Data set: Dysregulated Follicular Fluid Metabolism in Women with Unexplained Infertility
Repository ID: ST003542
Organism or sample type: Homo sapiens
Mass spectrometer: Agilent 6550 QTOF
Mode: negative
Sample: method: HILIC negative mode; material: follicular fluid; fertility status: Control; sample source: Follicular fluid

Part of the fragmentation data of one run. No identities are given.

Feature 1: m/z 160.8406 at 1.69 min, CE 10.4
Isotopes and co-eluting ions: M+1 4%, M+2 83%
#m/z (Th), Abundance
118.0340, 23
120.9302, 20
123.9903, 13
145.8664, 15
149.0576, 25
160.8396, 100

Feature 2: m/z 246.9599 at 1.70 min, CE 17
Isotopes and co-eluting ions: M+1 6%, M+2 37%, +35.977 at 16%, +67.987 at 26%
#m/z (Th), Abundance
141.9985, 9
143.9832, 7
161.0081, 29
161.9997, 9
166.0110, 69
167.0062, 13
173.9616, 9
189.0021, 100
198.9966, 13
203.9441, 9

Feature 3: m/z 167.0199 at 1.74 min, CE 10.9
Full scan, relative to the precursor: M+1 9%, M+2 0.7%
#m/z (Th), Abundance
100.0384, 6
124.0153, 100
125.0169, 44

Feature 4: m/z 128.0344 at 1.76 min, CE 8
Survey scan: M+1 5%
#m/z (Th), Abundance
128.0322, 100
128.0553, 3

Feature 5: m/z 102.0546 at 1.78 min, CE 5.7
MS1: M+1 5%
#m/z (Th), Abundance
101.9263, 5
102.0555, 100

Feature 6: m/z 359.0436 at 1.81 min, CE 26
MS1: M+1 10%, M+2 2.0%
#m/z (Th), Abundance
100.0232, 6
100.0363, 6
122.0247, 6
124.0386, 7
126.0181, 5
150.0167, 8
168.0274, 100
168.8323, 5
169.0286, 8
359.0385, 9

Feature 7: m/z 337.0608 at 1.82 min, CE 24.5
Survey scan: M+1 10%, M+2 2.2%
#m/z (Th), Abundance
102.0525, 39
114.0505, 10
128.0351, 44
146.0448, 100
168.0254, 8
178.0371, 8
218.8222, 9
221.9481, 7
226.8992, 7
245.8783, 6

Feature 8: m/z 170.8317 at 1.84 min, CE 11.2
#m/z (Th), Abundance
103.0191, 51
103.0407, 92
104.9820, 47
113.9203, 86
114.9820, 60
130.9396, 100
131.0835, 75
134.8691, 31
154.8870, 82
170.8345, 48

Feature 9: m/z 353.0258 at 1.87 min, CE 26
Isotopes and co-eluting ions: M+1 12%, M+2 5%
#m/z (Th), Abundance
107.9030, 64
131.0800, 62
151.0667, 71
156.0671, 63
164.8351, 67
168.0267, 100
189.8692, 67
229.9961, 67
274.8929, 63
286.0730, 86

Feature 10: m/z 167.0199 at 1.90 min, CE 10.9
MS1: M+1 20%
#m/z (Th), Abundance
100.0435, 21
101.0364, 19
110.9849, 28
123.9925, 25
124.0147, 95
124.9972, 26
126.8793, 32
132.8648, 46
134.8608, 22
167.0208, 100

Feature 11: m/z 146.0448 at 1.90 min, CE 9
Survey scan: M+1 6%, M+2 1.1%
#m/z (Th), Abundance
102.0514, 100
128.0200, 44
128.0333, 57

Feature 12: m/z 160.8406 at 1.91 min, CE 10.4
#m/z (Th), Abundance
103.0401, 89
117.9584, 31
118.0337, 13
120.9348, 57
120.9612, 3
125.9124, 10
142.9957, 58
143.8631, 30
145.8863, 18
160.8400, 100

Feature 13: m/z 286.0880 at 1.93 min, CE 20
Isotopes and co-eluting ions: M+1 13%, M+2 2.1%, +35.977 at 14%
#m/z (Th), Abundance
136.0320, 17
157.0036, 28
164.0317, 15
167.0229, 19
182.0439, 100
184.8735, 13
192.0774, 14
210.9406, 16
251.9386, 17
286.0900, 21

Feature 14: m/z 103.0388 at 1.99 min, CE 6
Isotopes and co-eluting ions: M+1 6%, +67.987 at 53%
#m/z (Th), Abundance
103.0310, 100
103.0433, 68
103.1109, 18

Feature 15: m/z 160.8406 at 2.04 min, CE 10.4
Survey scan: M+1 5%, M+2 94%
#m/z (Th), Abundance
100.9489, 17
103.0396, 100
104.0414, 20
115.0119, 19
116.9617, 23
120.0362, 12
120.9333, 29
132.9150, 18
143.8372, 11
160.8416, 90

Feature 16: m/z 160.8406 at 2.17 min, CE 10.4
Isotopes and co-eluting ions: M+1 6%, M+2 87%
#m/z (Th), Abundance
103.0402, 24
116.9581, 9
118.0305, 23
119.0517, 7
127.8617, 19
129.8578, 5
134.0374, 8
143.8574, 31
144.9457, 13
160.8414, 100

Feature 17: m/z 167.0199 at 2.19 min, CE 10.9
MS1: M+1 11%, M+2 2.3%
#m/z (Th), Abundance
122.9344, 40
124.0150, 94
124.0275, 50
125.0078, 33
132.8347, 22
132.8660, 100
134.8458, 23
150.8741, 22
150.8954, 21
167.0212, 67

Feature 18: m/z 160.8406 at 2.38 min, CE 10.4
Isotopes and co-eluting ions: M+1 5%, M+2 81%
#m/z (Th), Abundance
100.9549, 5
118.0186, 8
160.8421, 100

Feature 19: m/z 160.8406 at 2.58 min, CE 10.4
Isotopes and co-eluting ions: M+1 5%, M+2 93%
#m/z (Th), Abundance
101.0248, 19
118.0095, 22
118.0300, 19
119.0499, 30
143.8588, 26
160.8424, 100

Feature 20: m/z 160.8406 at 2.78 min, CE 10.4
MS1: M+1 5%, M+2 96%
#m/z (Th), Abundance
103.0441, 17
116.8937, 9
118.0264, 15
129.8657, 10
133.0114, 11
143.8689, 12
147.8910, 11
160.8415, 100

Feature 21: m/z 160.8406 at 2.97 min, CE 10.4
#m/z (Th), Abundance
118.0296, 15
118.1097, 2
125.8651, 18
127.8500, 9
147.8909, 5
160.8403, 100

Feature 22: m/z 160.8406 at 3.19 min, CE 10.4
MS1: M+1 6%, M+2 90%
#m/z (Th), Abundance
118.0305, 86
118.9740, 50
128.8701, 19
129.8622, 22
145.0536, 45
158.0750, 12
160.8432, 100

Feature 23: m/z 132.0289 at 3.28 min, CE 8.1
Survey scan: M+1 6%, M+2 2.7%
#m/z (Th), Abundance
103.9258, 53
115.0004, 100
132.0314, 59

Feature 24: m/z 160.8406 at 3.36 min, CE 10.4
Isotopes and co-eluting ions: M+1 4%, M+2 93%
#m/z (Th), Abundance
108.0234, 18
116.9920, 6
118.0035, 12
120.9456, 6
143.9330, 17
144.8832, 15
160.8404, 100

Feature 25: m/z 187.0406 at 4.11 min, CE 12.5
#m/z (Th), Abundance
101.8736, 2
115.0193, 100
116.0233, 7
117.0259, 2
144.0555, 3
187.0407, 38

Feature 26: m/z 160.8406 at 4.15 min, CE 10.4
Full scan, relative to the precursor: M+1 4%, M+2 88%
#m/z (Th), Abundance
147.0222, 13
160.8407, 100

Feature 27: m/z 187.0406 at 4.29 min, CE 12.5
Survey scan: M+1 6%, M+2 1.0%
#m/z (Th), Abundance
114.0207, 5
114.9671, 3
115.0006, 34
115.0202, 100
116.0283, 7
117.0254, 4
143.0312, 3
187.0404, 51

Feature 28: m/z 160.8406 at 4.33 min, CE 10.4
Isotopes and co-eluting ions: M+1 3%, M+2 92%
#m/z (Th), Abundance
118.0300, 100
124.8934, 75

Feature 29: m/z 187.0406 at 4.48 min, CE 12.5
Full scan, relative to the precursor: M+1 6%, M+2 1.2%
#m/z (Th), Abundance
115.0185, 100
116.0259, 9
143.0279, 2
145.9685, 3
168.8424, 3
187.0414, 42

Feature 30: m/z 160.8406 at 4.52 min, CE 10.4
#m/z (Th), Abundance
119.0121, 22
129.8697, 11
160.8389, 100

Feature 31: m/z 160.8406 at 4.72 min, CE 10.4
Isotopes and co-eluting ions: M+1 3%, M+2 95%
#m/z (Th), Abundance
104.0429, 20
118.0103, 16
118.0229, 37
129.8657, 25
140.9955, 19
160.8382, 100

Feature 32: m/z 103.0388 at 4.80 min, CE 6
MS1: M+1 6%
#m/z (Th), Abundance
103.0225, 70
103.0402, 100

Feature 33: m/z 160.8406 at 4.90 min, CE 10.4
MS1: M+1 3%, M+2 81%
#m/z (Th), Abundance
109.9529, 3
120.9194, 4
144.8947, 22
144.9290, 2
160.8401, 100

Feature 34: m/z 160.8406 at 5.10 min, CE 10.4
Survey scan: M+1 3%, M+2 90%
#m/z (Th), Abundance
118.0223, 27
160.8417, 100

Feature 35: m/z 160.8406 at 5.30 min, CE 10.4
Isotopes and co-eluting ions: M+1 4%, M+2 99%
#m/z (Th), Abundance
119.0158, 2
119.9004, 4
120.0054, 16
120.0215, 7
132.9953, 16
145.8611, 10
160.8407, 100

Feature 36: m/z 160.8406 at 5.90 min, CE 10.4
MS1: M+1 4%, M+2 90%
#m/z (Th), Abundance
113.9426, 4
118.0299, 23
142.9946, 19
143.8625, 6
160.8417, 100

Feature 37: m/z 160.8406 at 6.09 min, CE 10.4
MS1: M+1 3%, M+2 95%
#m/z (Th), Abundance
119.0153, 12
119.0269, 4
119.0519, 22
119.0726, 3
127.8657, 11
160.8412, 100

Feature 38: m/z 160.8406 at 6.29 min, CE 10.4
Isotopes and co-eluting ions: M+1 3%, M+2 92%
#m/z (Th), Abundance
116.9732, 33
118.0273, 70
120.9399, 11
142.9656, 40
160.8411, 100

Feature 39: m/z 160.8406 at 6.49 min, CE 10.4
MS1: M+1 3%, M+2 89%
#m/z (Th), Abundance
118.0186, 8
140.9865, 11
160.8411, 100

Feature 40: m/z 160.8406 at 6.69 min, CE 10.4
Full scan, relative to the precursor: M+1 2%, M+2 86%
#m/z (Th), Abundance
118.9948, 18
119.0181, 2
160.8418, 100

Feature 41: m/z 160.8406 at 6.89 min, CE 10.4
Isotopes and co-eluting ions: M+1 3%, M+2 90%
#m/z (Th), Abundance
110.9739, 6
159.1142, 9
160.8417, 100

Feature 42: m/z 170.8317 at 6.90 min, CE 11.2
#m/z (Th), Abundance
127.0833, 3
131.0756, 8
136.8547, 31
143.9919, 38
144.0656, 59
170.8326, 100

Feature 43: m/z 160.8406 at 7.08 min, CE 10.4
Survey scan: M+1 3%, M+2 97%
#m/z (Th), Abundance
116.0375, 18
116.9769, 18
160.8427, 100

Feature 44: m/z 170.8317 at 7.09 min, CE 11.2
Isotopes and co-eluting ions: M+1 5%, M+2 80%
#m/z (Th), Abundance
130.0761, 10
130.0924, 6
136.9110, 9
144.0462, 10
154.9115, 11
155.0603, 5
170.8340, 100

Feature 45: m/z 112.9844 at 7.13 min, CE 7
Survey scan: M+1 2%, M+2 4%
#m/z (Th), Abundance
112.9601, 53
112.9859, 100

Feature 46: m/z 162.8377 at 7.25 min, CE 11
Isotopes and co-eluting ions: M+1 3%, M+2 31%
#m/z (Th), Abundance
119.0232, 20
134.0385, 15
162.8390, 100

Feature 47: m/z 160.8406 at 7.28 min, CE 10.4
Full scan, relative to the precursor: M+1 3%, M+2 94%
#m/z (Th), Abundance
118.9890, 16
119.0233, 23
142.9634, 13
160.8399, 100

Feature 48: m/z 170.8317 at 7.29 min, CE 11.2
#m/z (Th), Abundance
115.0311, 22
131.0634, 15
146.9438, 23
170.8344, 100

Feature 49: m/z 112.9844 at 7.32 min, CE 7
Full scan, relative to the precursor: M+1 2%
#m/z (Th), Abundance
112.9724, 33
112.9861, 100

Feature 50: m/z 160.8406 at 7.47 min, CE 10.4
#m/z (Th), Abundance
160.8120, 77
160.8264, 87
160.8431, 100
161.0070, 25

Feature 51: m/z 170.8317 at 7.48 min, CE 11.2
#m/z (Th), Abundance
111.0408, 29
113.9910, 17
133.0315, 18
134.8368, 4
136.9312, 14
170.8322, 100

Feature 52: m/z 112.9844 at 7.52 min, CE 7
#m/z (Th), Abundance
112.9860, 100

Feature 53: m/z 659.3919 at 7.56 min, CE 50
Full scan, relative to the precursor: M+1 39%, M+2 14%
#m/z (Th), Abundance
166.0527, 100
167.0023, 3
167.0547, 11
168.0484, 7
599.3118, 3
599.3693, 9
600.3674, 3

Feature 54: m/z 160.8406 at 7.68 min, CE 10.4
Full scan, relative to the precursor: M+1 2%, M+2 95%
#m/z (Th), Abundance
118.0301, 36
118.9797, 18
134.0252, 5
160.8438, 100

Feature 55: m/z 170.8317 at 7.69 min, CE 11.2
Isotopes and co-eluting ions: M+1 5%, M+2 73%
#m/z (Th), Abundance
111.0804, 9
129.0694, 8
130.9515, 32
134.8742, 6
170.8291, 100

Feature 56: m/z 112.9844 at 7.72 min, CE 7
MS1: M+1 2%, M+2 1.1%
#m/z (Th), Abundance
112.9609, 39
112.9838, 100

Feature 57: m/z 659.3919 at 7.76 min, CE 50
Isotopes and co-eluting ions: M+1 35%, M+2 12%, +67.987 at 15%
#m/z (Th), Abundance
166.0524, 100
167.0546, 6
168.0491, 6
599.3734, 7
600.3731, 3

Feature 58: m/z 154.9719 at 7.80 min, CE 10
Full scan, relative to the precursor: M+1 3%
#m/z (Th), Abundance
112.9069, 54
112.9702, 69
138.9474, 100

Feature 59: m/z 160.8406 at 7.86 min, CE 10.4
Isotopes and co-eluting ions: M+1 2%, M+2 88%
#m/z (Th), Abundance
160.8409, 100

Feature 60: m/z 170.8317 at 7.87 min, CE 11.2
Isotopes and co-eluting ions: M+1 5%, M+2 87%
#m/z (Th), Abundance
104.9781, 31
112.9825, 35
128.9272, 44
139.9399, 16
154.9432, 30
170.8314, 100
